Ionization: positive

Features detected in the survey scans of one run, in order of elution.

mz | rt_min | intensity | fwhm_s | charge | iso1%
599.502 | 10.62 | 5.7e3 | 3 | - | -
433.804 | 10.62 | 5.2e3 | 2 | - | -
420.763 | 10.62 | 4.2e3 | 2 | - | -
132.902 | 10.62 | 4.0e3 | 4 | - | -
327.201 | 10.62 | 7.1e3 | 5 | - | -
108.961 | 10.62 | 7.1e3 | 5 | - | -
434.303 | 10.62 | 5.7e3 | 3 | - | -
135.993 | 10.62 | 5.5e3 | 3 | - | -
200.973 | 10.62 | 4.2e3 | 3 | - | -
91.505 | 10.63 | 1.4e4 | 5 | - | -
99.512 | 10.63 | 1.2e4 | 5 | - | -
303.883 | 10.63 | 1.1e4 | 7 | - | -
943.405 | 10.63 | 8.4e3 | 1 | - | -
117.959 | 10.63 | 7.5e3 | 4 | - | -
955.430 | 10.63 | 5.3e3 | 1 | - | -
369.351 | 10.63 | 5.2e3 | 8 | - | -
432.280 | 10.63 | 3.8e3 | 3 | - | -
202.895 | 10.63 | 3.3e3 | 8 | - | -
126.970 | 10.63 | 1.3e4 | 2 | - | -
176.952 | 10.63 | 8.6e3 | 2 | - | -
261.888 | 10.63 | 8.4e3 | 3 | - | -
129.953 | 10.63 | 7.8e3 | 38 | - | -
213.889 | 10.63 | 5.6e3 | 2 | - | -
100.510 | 10.63 | 4.8e3 | 5 | - | -
69.993 | 10.63 | 4.5e3 | 5 | - | -
177.955 | 10.63 | 3.7e3 | 4 | - | -
227.945 | 10.63 | 3.6e3 | 9 | - | -
270.885 | 10.63 | 3.5e3 | 3 | - | -
207.125 | 10.63 | 3.0e3 | 4 | - | -
342.841 | 10.63 | 2.8e3 | 3 | - | -
343.846 | 10.63 | 2.5e3 | 3 | - | -
291.864 | 10.63 | 2.5e3 | 4 | - | -
186.955 | 10.64 | 1.4e4 | 6 | - | -
125.082 | 10.64 | 1.3e4 | 7 | - | -
238.943 | 10.64 | 8.6e3 | 4 | - | -
197.915 | 10.64 | 8.1e3 | 3 | - | -
156.985 | 10.64 | 7.7e3 | 6 | - | -
254.915 | 10.64 | 6.8e3 | 2 | - | -
136.462 | 10.64 | 5.4e3 | 8 | - | -
296.861 | 10.64 | 4.9e3 | 4 | - | -
166.101 | 10.64 | 4.3e3 | 5 | - | -
209.937 | 10.64 | 4.3e3 | 3 | - | -
294.861 | 10.64 | 4.3e3 | 4 | - | -
277.856 | 10.64 | 3.9e3 | 4 | - | -
190.105 | 10.64 | 3.5e3 | 4 | - | -
204.888 | 10.64 | 3.4e3 | 2 | - | -
305.907 | 10.64 | 3.0e3 | 8 | - | -
176.091 | 10.64 | 2.5e3 | 3 | - | -
134.072 | 10.64 | 2.5e3 | 3 | - | -
344.229 | 10.64 | 2.4e3 | 2 | - | -
278.891 | 10.64 | 1.3e4 | 4 | - | -
98.512 | 10.64 | 1.0e4 | 21 | - | -
149.082 | 10.64 | 7.7e3 | 8 | - | -
237.862 | 10.64 | 7.1e3 | 2 | - | -
201.973 | 10.64 | 5.9e3 | 3 | - | -
245.914 | 10.64 | 5.5e3 | 4 | - | -
293.855 | 10.64 | 4.5e3 | 3 | - | -
279.859 | 10.64 | 3.4e3 | 5 | - | -
88.509 | 10.64 | 3.0e3 | 9 | - | -
356.866 | 10.64 | 2.3e3 | 3 | - | -
90.007 | 10.65 | 5.4e3 | 3 | - | -
101.950 | 10.65 | 4.8e3 | 7 | - | -
199.977 | 10.65 | 3.7e3 | 2 | - | -
127.457 | 10.65 | 3.7e3 | 6 | - | -
248.168 | 10.65 | 3.2e3 | 5 | - | -
133.063 | 10.65 | 2.3e3 | 2 | - | -
61.008 | 10.66 | 1.1e4 | 9 | - | -
149.956 | 10.66 | 8.9e3 | 7 | - | -
127.967 | 10.66 | 7.4e3 | 5 | - | -
99.986 | 10.66 | 3.2e3 | 5 | - | -
234.999 | 10.66 | 3.1e3 | 2 | - | -
263.885 | 10.66 | 2.9e3 | 2 | - | -
118.064 | 10.66 | 1.3e4 | 11 | 1 | 11
282.903 | 10.66 | 4.0e3 | 2 | - | -
252.971 | 10.66 | 2.8e3 | 3 | - | -
382.791 | 10.66 | 2.7e3 | 3 | - | -
121.961 | 10.66 | 2.4e3 | 3 | - | -
188.918 | 10.66 | 2.4e3 | 8 | - | -
217.955 | 10.67 | 3.1e3 | 6 | - | -
392.815 | 10.67 | 1.4e4 | 7 | - | -
156.040 | 10.67 | 7.8e3 | 12 | - | -
73.532 | 10.67 | 5.3e3 | 11 | - | -
408.782 | 10.67 | 2.8e3 | 5 | - | -
128.476 | 10.67 | 2.7e3 | 9 | - | -
276.895 | 10.68 | 1.0e4 | 17 | - | -
229.139 | 10.68 | 3.4e3 | 7 | - | -
349.855 | 10.68 | 2.5e3 | 4 | - | -
236.939 | 10.68 | 1.0e4 | 60 | - | -
256.951 | 10.68 | 5.6e3 | 7 | - | -
154.004 | 10.68 | 5.3e3 | 15 | - | -
189.960 | 10.68 | 5.0e3 | 7 | - | -
240.968 | 10.68 | 3.1e3 | 6 | - | -
250.893 | 10.68 | 2.6e3 | 6 | - | -
237.907 | 10.69 | 6.7e3 | 4 | - | -
233.965 | 10.69 | 3.4e3 | 4 | - | -
211.953 | 10.69 | 3.2e3 | 13 | - | -
255.010 | 10.69 | 2.8e3 | 12 | - | -
315.880 | 10.69 | 3.4e3 | 8 | - | -
233.968 | 10.69 | 3.2e3 | 3 | - | -
410.826 | 10.69 | 2.3e3 | 12 | - | -
